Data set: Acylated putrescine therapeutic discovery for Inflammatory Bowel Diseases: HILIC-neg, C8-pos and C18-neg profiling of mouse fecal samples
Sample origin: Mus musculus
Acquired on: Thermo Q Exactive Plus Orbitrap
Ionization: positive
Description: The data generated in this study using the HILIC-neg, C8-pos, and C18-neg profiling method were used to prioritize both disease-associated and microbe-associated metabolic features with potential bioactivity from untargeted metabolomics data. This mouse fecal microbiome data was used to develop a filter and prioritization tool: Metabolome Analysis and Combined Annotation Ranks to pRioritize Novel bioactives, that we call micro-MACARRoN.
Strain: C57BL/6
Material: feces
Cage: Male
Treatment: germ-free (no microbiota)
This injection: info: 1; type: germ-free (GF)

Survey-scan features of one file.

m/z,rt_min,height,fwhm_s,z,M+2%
676.990,7.91,2.1e5,5,-,-
721.584,7.91,1.1e6,4,1,12
803.918,7.91,4.8e5,7,3,-
665.984,7.91,2.8e5,6,1,-
705.520,7.91,2.3e5,3,-,-
427.392,7.91,2.1e5,6,-,-
701.606,7.92,4.2e5,4,1,-
666.235,7.92,3.2e5,7,-,-
596.441,7.92,5.6e5,7,1,-
697.522,7.92,5.4e5,9,-,-
559.470,7.92,4.9e5,5,1,-
1084.716,7.92,2.5e5,3,1,-
453.369,7.92,1.1e6,4,1,-
437.374,7.92,6.2e5,5,1,-
481.381,7.92,5.8e5,4,1,-
279.231,7.92,3.2e5,5,-,-
495.397,7.92,2.3e5,3,-,-
789.243,7.93,5.9e5,8,3,-
655.478,7.93,4.0e5,6,-,-
775.571,7.93,3.8e5,8,-,-
666.486,7.93,2.9e5,8,-,-
681.577,7.93,2.9e5,4,1,-
712.531,7.93,2.8e5,6,-,-
526.898,7.93,2.6e5,11,-,-
578.477,7.93,2.2e5,4,1,-
697.188,7.94,1.0e6,9,-,-
774.568,7.94,8.0e5,8,3,-
452.361,7.94,8.6e5,7,-,-
596.692,7.94,7.2e5,8,2,-
425.377,7.94,6.2e5,5,-,-
395.366,7.94,5.7e5,5,1,-
602.511,7.94,4.4e5,4,1,-
654.977,7.94,3.7e5,6,-,-
469.343,7.94,2.6e5,5,-,-
536.503,7.94,2.5e5,4,-,-
732.612,7.94,2.3e5,5,1,-
676.168,7.94,2.2e5,4,3,-
851.760,7.94,2.1e5,4,-,-
1036.263,7.95,3.0e5,9,2,-
591.497,7.95,2.1e5,4,1,-
585.685,7.95,7.0e5,8,-,-
655.228,7.96,5.4e5,6,2,-
585.936,7.96,5.2e5,9,-,-
628.550,7.96,4.5e5,4,1,-
852.617,7.96,2.1e5,8,-,-
643.971,7.96,4.4e5,6,2,-
430.424,7.96,3.3e5,3,1,-
586.187,7.96,2.7e5,7,-,-
700.594,7.96,2.3e5,7,-,-
585.434,7.97,5.9e5,8,1,-
442.404,7.97,2.9e5,4,-,-
1035.762,7.97,2.2e5,8,-,-
759.892,7.97,9.1e5,8,3,-
734.628,7.97,5.9e5,7,1,-
1014.251,7.97,5.3e5,9,2,-
633.215,7.98,6.4e5,7,2,-
632.965,7.98,4.7e5,5,-,-
527.400,7.98,2.1e5,3,-,-
745.217,7.98,9.8e5,9,-,-
574.679,7.98,7.1e5,7,-,-
689.558,7.98,6.5e5,3,1,-
644.222,7.98,6.4e5,6,2,-
574.429,7.98,5.7e5,8,2,-
719.568,7.98,5.7e5,4,1,-
699.591,7.98,4.3e5,7,-,-
599.502,7.98,3.6e5,5,1,-
838.610,7.98,3.3e5,7,-,-
515.891,7.98,2.4e5,9,-,-
702.758,7.98,2.4e5,4,-,-
411.361,7.99,1.0e6,4,1,-
563.422,7.99,5.4e5,8,-,-
876.558,7.99,4.9e5,4,1,20
527.149,7.99,3.2e5,4,-,-
516.143,7.99,3.0e5,5,2,-
852.951,7.99,2.9e5,6,3,-
475.377,7.99,2.4e5,4,1,-
548.503,7.99,2.3e5,4,-,-
636.495,8.00,5.5e5,4,1,-
621.958,8.00,5.3e5,8,1,-
745.552,8.00,1.2e6,8,3,-
560.503,8.00,9.4e5,4,1,9
622.711,8.00,3.3e5,6,-,-
542.493,8.00,2.6e5,3,1,-
563.672,8.00,6.6e5,8,2,-
633.466,8.00,5.6e5,7,-,-
1013.749,8.00,4.4e5,9,-,-
582.485,8.01,5.8e5,5,-,-
823.600,8.01,5.0e5,8,3,-
837.941,8.01,2.9e5,8,3,-
575.180,8.01,2.6e5,8,-,-
932.630,8.01,2.1e5,3,1,-
838.944,8.01,2.1e5,5,-,-
237.074,8.02,9.1e5,134,-,-
306.276,8.02,8.3e5,28,-,-
692.523,8.02,3.1e5,4,1,-
782.559,8.02,2.1e5,4,-,-
622.209,8.02,6.3e5,9,-,-
583.488,8.02,2.3e5,4,-,-
742.537,8.03,7.2e5,4,1,15
823.266,8.03,3.6e5,8,-,-
